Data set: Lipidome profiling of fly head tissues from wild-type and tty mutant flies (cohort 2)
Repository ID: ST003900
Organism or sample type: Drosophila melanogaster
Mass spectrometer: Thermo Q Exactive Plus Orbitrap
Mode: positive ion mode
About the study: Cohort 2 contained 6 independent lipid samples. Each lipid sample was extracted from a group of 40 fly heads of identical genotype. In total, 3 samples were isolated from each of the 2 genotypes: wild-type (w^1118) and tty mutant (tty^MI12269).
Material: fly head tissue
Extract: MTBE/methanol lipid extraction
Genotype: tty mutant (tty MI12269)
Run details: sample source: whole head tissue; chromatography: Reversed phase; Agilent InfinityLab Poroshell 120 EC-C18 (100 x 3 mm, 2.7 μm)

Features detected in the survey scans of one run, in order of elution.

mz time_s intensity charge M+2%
506.289 564 3.7e5 2 -
498.300 564 2.4e5 2 -
554.392 564 2.1e5 - -
993.630 564 2.0e5 2 -
672.452 564 1.6e5 - -
536.301 564 1.6e5 - -
422.347 564 1.2e6 - -
594.307 564 5.5e5 1 -
555.387 564 4.9e5 - -
518.823 564 4.0e5 - -
765.987 564 2.4e5 2 -
593.405 564 1.8e5 - -
996.104 564 1.4e5 - -
515.313 565 2.0e5 - -
758.930 565 1.4e5 - -
509.292 565 1.3e5 - -
537.296 565 1.3e5 - -
414.357 565 4.9e5 1 -
419.255 565 3.6e5 1 -
1017.588 565 3.4e5 1 -
520.289 565 3.3e5 - -
682.327 565 2.2e5 - -
663.290 565 1.7e5 - -
1005.127 565 1.5e5 2 -
583.323 566 1.3e6 - -
601.335 566 1.2e6 1 13
991.671 566 6.2e5 1 -
1015.659 566 4.9e5 - -
623.316 566 4.3e5 - -
578.329 566 2.9e5 1 -
459.247 566 2.8e5 - -
385.292 566 2.5e5 - -
409.347 566 1.8e5 - -
878.536 566 1.6e5 - -
504.340 566 1.5e5 - -
603.299 566 1.5e5 - -
302.268 566 1.7e5 - -
584.327 567 4.0e5 1 -
380.336 567 3.8e5 1 -
341.304 567 2.3e5 - -
599.455 567 1.5e5 - -
408.344 568 8.6e5 - -
387.303 568 8.0e5 1 -
548.295 568 6.3e5 1 -
554.425 568 5.8e5 1 -
326.268 568 4.1e5 - -
528.319 568 3.1e5 - -
863.074 568 1.7e5 - -
676.310 568 1.5e5 - -
409.285 568 1.5e5 - -
659.945 568 1.4e5 - -
485.266 568 1.8e5 - -
377.172 568 1.5e5 - -
884.585 568 1.3e5 2 -
534.363 569 6.6e5 - -
508.289 569 4.5e5 - -
526.430 569 8.6e5 - -
327.229 569 4.1e5 - -
559.381 569 2.3e5 - -
419.282 569 2.2e5 - -
555.292 569 1.8e5 - -
980.600 569 1.6e5 - -
816.571 569 1.5e5 - -
457.312 569 1.4e5 - -
953.560 570 4.2e5 - -
993.587 570 3.0e5 1 -
975.540 570 2.3e5 - -
1034.650 570 2.1e5 - -
941.051 570 1.6e5 2 -
485.308 570 1.6e5 - -
981.631 570 1.4e5 - -
486.300 570 1.4e5 - -
535.298 571 1.3e6 - -
539.318 571 1.1e6 - -
930.563 571 6.3e5 - -
534.354 571 4.2e5 1 -
580.259 571 3.4e5 - -
536.293 571 3.3e5 - -
574.242 571 2.4e5 - -
994.637 571 1.8e5 2 -
930.060 571 1.7e5 - -
508.791 571 1.7e5 - -
454.598 571 1.7e5 - -
949.624 571 1.1e6 1 -
536.283 571 3.8e5 - -
527.434 571 2.9e5 - -
531.386 571 1.8e5 - -
862.572 571 1.5e5 - -
369.383 571 1.4e5 - -
972.104 571 1.3e5 1 -
430.389 572 5.2e5 1 -
555.412 572 4.1e5 - -
321.239 572 3.5e5 - -
494.289 572 3.0e5 - -
954.563 572 2.5e5 - -
370.201 572 2.4e5 - -
453.985 572 1.8e5 - -
531.830 572 1.8e5 - -
562.387 572 1.8e5 - -
316.284 572 1.4e5 - -
313.273 572 1.4e6 1 -
552.260 572 7.8e5 - -
473.266 572 4.7e5 2 -
951.541 572 4.6e5 1 -
521.330 572 4.2e5 - -
400.378 572 4.1e5 - -
375.156 572 3.3e5 - -
332.279 572 2.3e5 - -
556.337 572 2.2e5 1 -
535.367 572 2.2e5 - -
942.566 572 2.2e5 - -
986.624 572 1.4e5 - -
408.331 572 1.4e5 - -
929.559 573 1.3e6 - -
492.248 573 1.1e6 1 -
337.234 573 5.6e5 - -
540.321 573 4.3e5 - -
541.397 573 4.2e5 - -
957.594 573 4.1e5 1 -
979.597 573 3.6e5 - -
904.380 573 3.4e5 - -
315.252 573 3.0e5 - -
536.301 573 2.3e5 - -
984.610 573 2.1e5 2 -
951.630 573 2.0e5 - -
454.602 573 1.9e5 - -
597.332 573 1.8e5 - -
974.118 573 1.7e5 2 -
982.133 573 1.6e5 - -
463.345 573 1.6e5 - -
1020.607 573 1.5e5 - -
556.391 573 1.4e5 - -
508.211 573 1.3e5 - -
956.075 573 1.3e5 - -
436.274 574 3.0e5 - -
486.776 574 2.2e5 - -
568.232 574 2.0e5 - -
537.285 574 1.7e5 - -
457.300 574 8.5e5 - -
510.400 574 5.9e5 1 -
903.377 574 4.0e5 - -
336.310 574 3.8e5 - -
531.329 574 2.6e5 - -
943.067 574 2.1e5 - -
841.061 574 2.0e5 - -
936.601 574 1.7e5 - -
556.416 574 1.5e5 - -
462.295 574 1.5e5 - -
459.238 574 1.3e5 - -
311.255 575 3.4e5 - -
920.404 575 2.7e5 - -
515.355 575 2.5e5 - -
338.268 575 1.7e5 - -
982.594 575 1.5e5 - -
401.381 575 1.4e5 - -
406.388 575 1.4e5 - -
819.549 575 1.3e5 - -
426.987 575 1.3e5 - -
552.384 575 1.1e6 1 -
976.598 575 2.4e5 - -
963.588 575 1.8e5 2 -
558.265 575 1.5e5 - -
559.289 575 1.5e5 - -
482.404 576 1.0e6 1 -
521.297 576 2.4e5 - -
513.318 576 1.9e5 - -
998.121 576 1.8e5 - -
1004.665 576 1.7e5 - -
1039.668 576 9.9e5 - -
975.639 576 8.1e5 1 -
341.266 576 4.2e5 - -
1017.686 576 3.9e5 1 -
487.359 576 3.6e5 - -
1041.675 576 3.3e5 - -
818.546 576 2.7e5 - -
383.276 576 2.7e5 - -
1021.156 576 2.4e5 - -
492.308 576 2.1e5 - -
413.286 576 2.1e5 - -
792.002 576 2.0e5 2 -
465.277 576 2.0e5 - -
805.512 576 1.4e5 - -
499.259 577 4.4e5 - -
305.259 577 1.6e5 - -
518.790 577 1.5e5 - -
464.313 577 1.3e5 - -
378.321 577 4.8e5 1 -
385.153 577 4.8e5 1 -
567.355 577 2.8e5 - -
507.297 577 2.6e5 - -
319.284 577 2.2e5 - -
1018.641 577 1.3e5 - -
1065.684 578 1.3e6 1 20
1040.672 578 6.1e5 - -
464.292 578 5.6e5 1 -
528.392 578 4.7e5 - -
553.263 578 3.1e5 - -
1019.603 578 3.0e5 - -
550.374 578 2.8e5 - -
921.407 578 2.0e5 - -
